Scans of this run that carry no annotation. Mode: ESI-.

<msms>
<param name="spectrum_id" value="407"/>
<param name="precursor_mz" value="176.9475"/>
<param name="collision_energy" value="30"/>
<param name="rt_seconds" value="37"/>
<mz>156.9413 176.9474 158.9370 94.9791</mz>
<intensity>999 186 90 42</intensity>
</msms>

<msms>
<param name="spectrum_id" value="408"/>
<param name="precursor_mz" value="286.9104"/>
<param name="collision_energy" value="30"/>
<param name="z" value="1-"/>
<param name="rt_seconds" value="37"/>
<mz>232.9232 214.9128</mz>
<intensity>999 52</intensity>
</msms>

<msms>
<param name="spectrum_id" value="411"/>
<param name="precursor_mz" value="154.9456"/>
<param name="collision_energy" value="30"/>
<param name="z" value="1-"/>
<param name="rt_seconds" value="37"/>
<mz>154.9455 124.1395 132.9133 95.9410</mz>
<intensity>999 7 6 6</intensity>
</msms>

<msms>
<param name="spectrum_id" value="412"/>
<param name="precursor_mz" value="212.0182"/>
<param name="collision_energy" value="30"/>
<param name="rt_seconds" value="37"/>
<mz>148.1113 146.0957 140.9996 92.0488 136.0420 156.0107 134.0262</mz>
<intensity>999 476 329 296 228 203 49</intensity>
</msms>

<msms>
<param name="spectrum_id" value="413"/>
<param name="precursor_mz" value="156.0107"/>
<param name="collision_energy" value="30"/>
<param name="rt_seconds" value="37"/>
<mz>156.0107 92.0488 79.9794 78.9716 149.0262</mz>
<intensity>999 496 23 15 11</intensity>
</msms>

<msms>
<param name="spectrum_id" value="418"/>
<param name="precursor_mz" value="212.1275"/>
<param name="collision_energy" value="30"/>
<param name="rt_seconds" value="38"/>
<mz>148.1114 146.0958 92.0488 140.9997 136.0418 156.0107</mz>
<intensity>999 497 349 338 233 216</intensity>
</msms>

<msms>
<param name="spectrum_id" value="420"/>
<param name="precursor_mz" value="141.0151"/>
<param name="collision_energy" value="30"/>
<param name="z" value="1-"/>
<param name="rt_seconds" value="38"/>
<mz>130.1536 123.9368 73.5643</mz>
<intensity>999 997 894</intensity>
</msms>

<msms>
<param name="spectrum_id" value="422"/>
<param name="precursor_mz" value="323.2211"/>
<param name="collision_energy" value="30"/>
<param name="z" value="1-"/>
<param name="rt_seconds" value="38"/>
<mz>305.2106 323.2209 254.9066 261.2205</mz>
<intensity>999 193 38 34</intensity>
</msms>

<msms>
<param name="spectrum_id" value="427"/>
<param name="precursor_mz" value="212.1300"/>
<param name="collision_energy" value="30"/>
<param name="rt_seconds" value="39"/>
<mz>148.1113 146.0957 140.9996 92.0488 136.0421 156.0106 134.0264</mz>
<intensity>999 521 360 355 250 237 52</intensity>
</msms>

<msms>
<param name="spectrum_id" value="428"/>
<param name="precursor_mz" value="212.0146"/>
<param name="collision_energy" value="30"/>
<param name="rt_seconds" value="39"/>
<mz>148.1113 146.0956 92.0488 140.9997 136.0419 156.0108 134.0262</mz>
<intensity>999 468 333 320 237 226 70</intensity>
</msms>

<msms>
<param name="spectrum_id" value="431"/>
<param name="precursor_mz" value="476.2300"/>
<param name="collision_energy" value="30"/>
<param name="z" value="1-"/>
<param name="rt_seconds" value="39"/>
<mz>113.0227 193.0336 85.0277 71.0121 72.9912 160.9786 134.9529 103.0014 113.8721 184.9530</mz>
<intensity>999 938 491 135 117 107 104 100 99 89</intensity>
</msms>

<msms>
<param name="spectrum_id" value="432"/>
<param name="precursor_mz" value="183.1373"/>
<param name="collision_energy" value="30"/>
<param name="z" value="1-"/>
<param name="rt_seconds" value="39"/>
<mz>183.1373 178.8309 95.9451 77.1028</mz>
<intensity>999 7 7 6</intensity>
</msms>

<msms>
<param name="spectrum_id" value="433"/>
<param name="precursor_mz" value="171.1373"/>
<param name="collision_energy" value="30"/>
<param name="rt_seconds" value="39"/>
<mz>171.1373 127.0746 127.1117</mz>
<intensity>999 9 8</intensity>
</msms>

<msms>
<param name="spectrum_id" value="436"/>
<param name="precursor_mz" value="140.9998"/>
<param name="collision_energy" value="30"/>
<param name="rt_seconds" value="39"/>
<mz>103.0302 78.6643 125.4443</mz>
<intensity>999 853 835</intensity>
</msms>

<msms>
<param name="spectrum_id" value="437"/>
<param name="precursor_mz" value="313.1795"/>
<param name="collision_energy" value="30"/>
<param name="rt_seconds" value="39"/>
<mz>313.1796 269.1900 276.8771 274.8786 294.8866 173.0947 251.1799 292.8907</mz>
<intensity>999 43 22 16 15 6 6 6</intensity>
</msms>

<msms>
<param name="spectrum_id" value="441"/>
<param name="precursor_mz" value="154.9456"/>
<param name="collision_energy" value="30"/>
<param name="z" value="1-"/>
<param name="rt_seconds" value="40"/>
<mz>154.9456 72.9910 71.8863</mz>
<intensity>999 7 5</intensity>
</msms>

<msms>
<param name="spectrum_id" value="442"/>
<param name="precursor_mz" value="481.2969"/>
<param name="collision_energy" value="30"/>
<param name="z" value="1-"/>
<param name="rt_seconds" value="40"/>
<mz>481.2964 96.9583</mz>
<intensity>999 108</intensity>
</msms>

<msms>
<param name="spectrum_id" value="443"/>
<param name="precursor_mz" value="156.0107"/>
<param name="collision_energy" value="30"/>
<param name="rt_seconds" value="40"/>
<mz>156.0107 92.0488 78.9716 79.9797 76.0043</mz>
<intensity>999 454 22 12 10</intensity>
</msms>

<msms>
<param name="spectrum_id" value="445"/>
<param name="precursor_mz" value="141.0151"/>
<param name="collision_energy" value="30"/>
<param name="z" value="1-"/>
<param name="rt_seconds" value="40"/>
<mz>80.7959</mz>
<intensity>999</intensity>
</msms>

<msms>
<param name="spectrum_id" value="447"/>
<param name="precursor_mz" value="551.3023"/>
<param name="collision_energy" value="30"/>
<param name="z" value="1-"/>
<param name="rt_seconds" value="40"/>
<mz>551.3015 137.8205 137.8335 197.8764</mz>
<intensity>999 12 7 5</intensity>
</msms>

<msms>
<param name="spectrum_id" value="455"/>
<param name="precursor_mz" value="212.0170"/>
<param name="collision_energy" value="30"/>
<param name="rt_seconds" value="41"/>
<mz>148.1114 146.0956 140.9996 92.0489 136.0419 156.0108 134.0261</mz>
<intensity>999 457 356 309 241 211 50</intensity>
</msms>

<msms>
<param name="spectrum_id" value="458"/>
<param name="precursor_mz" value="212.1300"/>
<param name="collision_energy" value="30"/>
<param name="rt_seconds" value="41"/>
<mz>148.1113 146.0957 140.9996 92.0488 136.0421 156.0108 134.0264</mz>
<intensity>999 477 347 346 242 217 60</intensity>
</msms>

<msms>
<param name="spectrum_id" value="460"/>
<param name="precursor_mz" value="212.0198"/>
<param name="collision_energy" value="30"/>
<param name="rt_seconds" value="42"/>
<mz>148.1113 146.0957 140.9997 92.0488 136.0419 156.0106</mz>
<intensity>999 486 341 341 258 242</intensity>
</msms>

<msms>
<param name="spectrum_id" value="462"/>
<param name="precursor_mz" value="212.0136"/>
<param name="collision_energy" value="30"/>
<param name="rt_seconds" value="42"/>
<mz>148.1113 146.0957 92.0488 140.9996 136.0420 156.0107</mz>
<intensity>999 526 328 325 228 227</intensity>
</msms>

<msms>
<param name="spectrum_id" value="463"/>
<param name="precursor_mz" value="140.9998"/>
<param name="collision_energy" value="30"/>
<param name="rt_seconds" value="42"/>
<mz>113.8217 128.3897 70.1030 139.3005</mz>
<intensity>999 992 882 843</intensity>
</msms>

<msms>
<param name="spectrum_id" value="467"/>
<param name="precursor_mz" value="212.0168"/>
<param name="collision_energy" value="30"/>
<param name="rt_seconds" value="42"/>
<mz>148.1114 146.0957 140.9997 92.0488 136.0421 156.0107</mz>
<intensity>999 439 302 291 241 209</intensity>
</msms>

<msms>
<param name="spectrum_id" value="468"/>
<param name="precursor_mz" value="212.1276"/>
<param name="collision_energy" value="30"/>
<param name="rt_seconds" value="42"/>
<mz>148.1114 146.0956 140.9996 92.0488 136.0416 156.0105 134.0262</mz>
<intensity>999 503 349 300 243 213 52</intensity>
</msms>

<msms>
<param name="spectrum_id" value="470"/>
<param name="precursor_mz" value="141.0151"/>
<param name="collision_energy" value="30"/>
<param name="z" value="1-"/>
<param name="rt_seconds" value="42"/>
<mz>141.0184 72.1276 70.5919 100.6430</mz>
<intensity>999 858 802 770</intensity>
</msms>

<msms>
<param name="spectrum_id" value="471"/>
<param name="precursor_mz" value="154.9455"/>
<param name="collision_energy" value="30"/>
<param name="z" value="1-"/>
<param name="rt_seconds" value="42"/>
<mz>154.9456 83.0694</mz>
<intensity>999 6</intensity>
</msms>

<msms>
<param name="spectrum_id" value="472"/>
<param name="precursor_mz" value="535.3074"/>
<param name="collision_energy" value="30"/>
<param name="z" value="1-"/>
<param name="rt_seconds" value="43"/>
<mz>535.3071 96.9583 197.1509 133.8235</mz>
<intensity>999 55 25 9</intensity>
</msms>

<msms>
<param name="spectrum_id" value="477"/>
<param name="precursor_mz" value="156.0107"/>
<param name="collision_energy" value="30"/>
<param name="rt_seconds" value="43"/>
<mz>156.0107 92.0488 78.9716 79.9794</mz>
<intensity>999 470 20 14</intensity>
</msms>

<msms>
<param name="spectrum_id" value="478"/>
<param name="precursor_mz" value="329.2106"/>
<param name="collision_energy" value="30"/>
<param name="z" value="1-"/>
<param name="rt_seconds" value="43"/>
<mz>329.2104 246.9800 203.0907 304.2024 228.1831</mz>
<intensity>999 16 13 13 12</intensity>
</msms>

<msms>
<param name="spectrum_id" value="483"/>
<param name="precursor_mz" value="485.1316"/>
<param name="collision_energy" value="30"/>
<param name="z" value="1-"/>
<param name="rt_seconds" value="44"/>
<mz>311.1671 124.8929 116.1201 243.4098 412.6140 97.2346</mz>
<intensity>999 27 26 26 25 23</intensity>
</msms>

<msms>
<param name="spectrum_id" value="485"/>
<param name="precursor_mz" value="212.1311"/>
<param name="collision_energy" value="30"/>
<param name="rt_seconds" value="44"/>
<mz>148.1114 146.0957 140.9998 92.0489 136.0420 156.0106 134.0261</mz>
<intensity>999 472 394 302 269 209 65</intensity>
</msms>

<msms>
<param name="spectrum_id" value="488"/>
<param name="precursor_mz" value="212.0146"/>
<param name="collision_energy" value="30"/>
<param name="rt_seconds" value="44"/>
<mz>148.1114 146.0957 140.9998 92.0489 136.0418 156.0107 212.0117 134.0263</mz>
<intensity>999 445 325 299 224 198 59 54</intensity>
</msms>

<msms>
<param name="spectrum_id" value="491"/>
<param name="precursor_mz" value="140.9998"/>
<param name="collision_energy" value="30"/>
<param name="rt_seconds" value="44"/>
<mz>90.4830 70.9812 133.5614</mz>
<intensity>999 965 908</intensity>
</msms>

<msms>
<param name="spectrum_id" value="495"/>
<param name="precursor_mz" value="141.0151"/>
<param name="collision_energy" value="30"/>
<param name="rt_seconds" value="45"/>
<mz>86.8092</mz>
<intensity>999</intensity>
</msms>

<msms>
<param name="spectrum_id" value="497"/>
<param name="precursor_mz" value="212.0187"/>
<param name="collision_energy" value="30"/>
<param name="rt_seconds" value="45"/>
<mz>148.1114 146.0957 140.9996 92.0488 136.0421 156.0107 196.9009 134.0262</mz>
<intensity>999 515 309 298 256 214 95 54</intensity>
</msms>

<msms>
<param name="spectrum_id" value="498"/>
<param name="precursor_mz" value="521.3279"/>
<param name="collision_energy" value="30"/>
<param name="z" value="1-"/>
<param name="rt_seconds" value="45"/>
<mz>521.3282 96.9584 130.3285</mz>
<intensity>999 32 12</intensity>
</msms>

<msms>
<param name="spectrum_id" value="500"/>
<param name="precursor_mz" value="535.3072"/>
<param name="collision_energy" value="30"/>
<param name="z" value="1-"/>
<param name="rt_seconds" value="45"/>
<mz>96.9584 133.8326 133.8436 133.8234</mz>
<intensity>999 244 164 159</intensity>
</msms>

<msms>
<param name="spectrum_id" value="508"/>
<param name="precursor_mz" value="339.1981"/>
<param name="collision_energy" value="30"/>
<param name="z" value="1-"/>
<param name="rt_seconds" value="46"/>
<mz>339.1981 183.0106 256.8998</mz>
<intensity>999 37 29</intensity>
</msms>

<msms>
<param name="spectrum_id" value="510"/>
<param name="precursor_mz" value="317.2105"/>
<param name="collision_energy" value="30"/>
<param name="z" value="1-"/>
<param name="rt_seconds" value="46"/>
<mz>317.2103 256.9016 196.8453 234.9202 196.8228</mz>
<intensity>999 395 291 222 93</intensity>
</msms>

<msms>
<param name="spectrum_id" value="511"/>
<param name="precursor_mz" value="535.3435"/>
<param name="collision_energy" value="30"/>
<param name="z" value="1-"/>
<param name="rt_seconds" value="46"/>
<mz>535.3461 175.8145 335.1836 72.8855</mz>
<intensity>999 51 50 44</intensity>
</msms>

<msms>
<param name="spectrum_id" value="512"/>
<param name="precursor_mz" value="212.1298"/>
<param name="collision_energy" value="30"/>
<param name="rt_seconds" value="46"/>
<mz>148.1114 146.0959 140.9998 92.0489 156.0108 136.0420 134.0264</mz>
<intensity>999 459 299 288 233 216 51</intensity>
</msms>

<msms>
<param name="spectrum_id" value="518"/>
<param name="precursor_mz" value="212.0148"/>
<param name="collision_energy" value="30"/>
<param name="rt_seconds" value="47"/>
<mz>148.1114 146.0957 140.9997 92.0489 136.0419 156.0107 134.0267</mz>
<intensity>999 455 331 305 234 204 54</intensity>
</msms>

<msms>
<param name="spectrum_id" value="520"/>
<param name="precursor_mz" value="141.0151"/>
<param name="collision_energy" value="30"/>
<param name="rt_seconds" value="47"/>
<mz>138.0058 116.3856 86.1024</mz>
<intensity>999 970 933</intensity>
</msms>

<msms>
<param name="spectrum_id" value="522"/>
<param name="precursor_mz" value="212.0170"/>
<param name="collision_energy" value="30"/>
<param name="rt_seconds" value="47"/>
<mz>148.1114 146.0957 92.0488 140.9996 156.0106 136.0420 134.0268</mz>
<intensity>999 490 335 319 239 233 47</intensity>
</msms>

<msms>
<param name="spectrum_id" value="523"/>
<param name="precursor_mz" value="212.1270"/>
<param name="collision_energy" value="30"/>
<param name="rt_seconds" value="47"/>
<mz>148.1114 146.0957 140.9997 92.0488 136.0419 156.0103 134.0265</mz>
<intensity>999 454 324 298 209 197 45</intensity>
</msms>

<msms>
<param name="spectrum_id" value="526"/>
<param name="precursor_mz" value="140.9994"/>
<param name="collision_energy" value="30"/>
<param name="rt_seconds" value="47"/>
<mz>136.1815</mz>
<intensity>999</intensity>
</msms>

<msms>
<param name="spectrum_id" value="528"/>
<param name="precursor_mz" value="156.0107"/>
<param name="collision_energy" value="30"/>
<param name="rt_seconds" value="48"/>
<mz>156.0107 92.0489 79.9793 78.9717 93.0331</mz>
<intensity>999 445 21 19 13</intensity>
</msms>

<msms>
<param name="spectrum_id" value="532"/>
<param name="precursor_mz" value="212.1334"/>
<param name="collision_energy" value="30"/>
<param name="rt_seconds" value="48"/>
<mz>148.1114 146.0956 140.9996 92.0489 136.0419 156.0107</mz>
<intensity>999 462 341 295 241 227</intensity>
</msms>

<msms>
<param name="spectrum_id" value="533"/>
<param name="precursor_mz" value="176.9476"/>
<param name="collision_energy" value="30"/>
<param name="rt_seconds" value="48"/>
<mz>156.9413 176.9472 94.9788 158.9366</mz>
<intensity>999 191 108 75</intensity>
</msms>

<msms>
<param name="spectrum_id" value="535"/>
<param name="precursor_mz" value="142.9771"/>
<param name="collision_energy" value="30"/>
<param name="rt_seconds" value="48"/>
<mz>142.9775 108.7331 92.2352</mz>
<intensity>999 256 253</intensity>
</msms>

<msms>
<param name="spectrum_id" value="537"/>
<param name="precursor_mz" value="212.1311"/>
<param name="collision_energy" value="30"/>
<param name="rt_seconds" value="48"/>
<mz>148.1113 146.0956 140.9997 92.0488 136.0420 156.0110 134.0264 93.0329</mz>
<intensity>999 480 365 333 230 217 46 44</intensity>
</msms>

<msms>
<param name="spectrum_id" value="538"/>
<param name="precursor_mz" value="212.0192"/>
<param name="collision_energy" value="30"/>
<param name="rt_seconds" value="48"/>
<mz>148.1114 146.0957 140.9998 92.0488 156.0107 136.0419 134.0262</mz>
<intensity>999 461 345 298 230 225 55</intensity>
</msms>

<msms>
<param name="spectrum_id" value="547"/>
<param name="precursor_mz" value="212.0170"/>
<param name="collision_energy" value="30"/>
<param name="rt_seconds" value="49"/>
<mz>148.1114 146.0957 92.0488 140.9997 136.0418 156.0106 134.0266</mz>
<intensity>999 490 310 288 217 207 51</intensity>
</msms>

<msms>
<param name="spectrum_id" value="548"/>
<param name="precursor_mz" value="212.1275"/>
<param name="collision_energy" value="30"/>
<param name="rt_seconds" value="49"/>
<mz>148.1113 146.0957 140.9996 92.0488 156.0106 136.0419 134.0262</mz>
<intensity>999 488 359 356 227 201 78</intensity>
</msms>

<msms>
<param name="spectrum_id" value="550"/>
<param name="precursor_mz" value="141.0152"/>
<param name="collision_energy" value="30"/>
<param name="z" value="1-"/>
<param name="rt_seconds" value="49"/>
<mz>141.0180 70.7141 88.4683</mz>
<intensity>999 983 915</intensity>
</msms>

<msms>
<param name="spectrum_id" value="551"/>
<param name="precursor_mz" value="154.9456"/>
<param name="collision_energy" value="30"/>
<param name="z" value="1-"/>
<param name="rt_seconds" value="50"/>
<mz>154.9456 72.9909</mz>
<intensity>999 7</intensity>
</msms>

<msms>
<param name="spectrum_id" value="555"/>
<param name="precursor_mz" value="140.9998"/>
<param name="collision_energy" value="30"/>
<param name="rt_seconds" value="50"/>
<mz>132.1963 92.1856</mz>
<intensity>999 952</intensity>
</msms>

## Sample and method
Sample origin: Homo sapiens
Instrument: Thermo Q Exactive Plus Orbitrap
Study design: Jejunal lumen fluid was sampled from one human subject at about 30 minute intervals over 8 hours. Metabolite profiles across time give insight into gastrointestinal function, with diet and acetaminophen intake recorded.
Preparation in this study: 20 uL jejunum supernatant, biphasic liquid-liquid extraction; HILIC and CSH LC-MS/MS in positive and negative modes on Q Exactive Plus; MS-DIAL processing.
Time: time point 12
Material: jejunum lumen supernatant
Method: CSH, negative mode
Sample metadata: factor: Time point 12
Study: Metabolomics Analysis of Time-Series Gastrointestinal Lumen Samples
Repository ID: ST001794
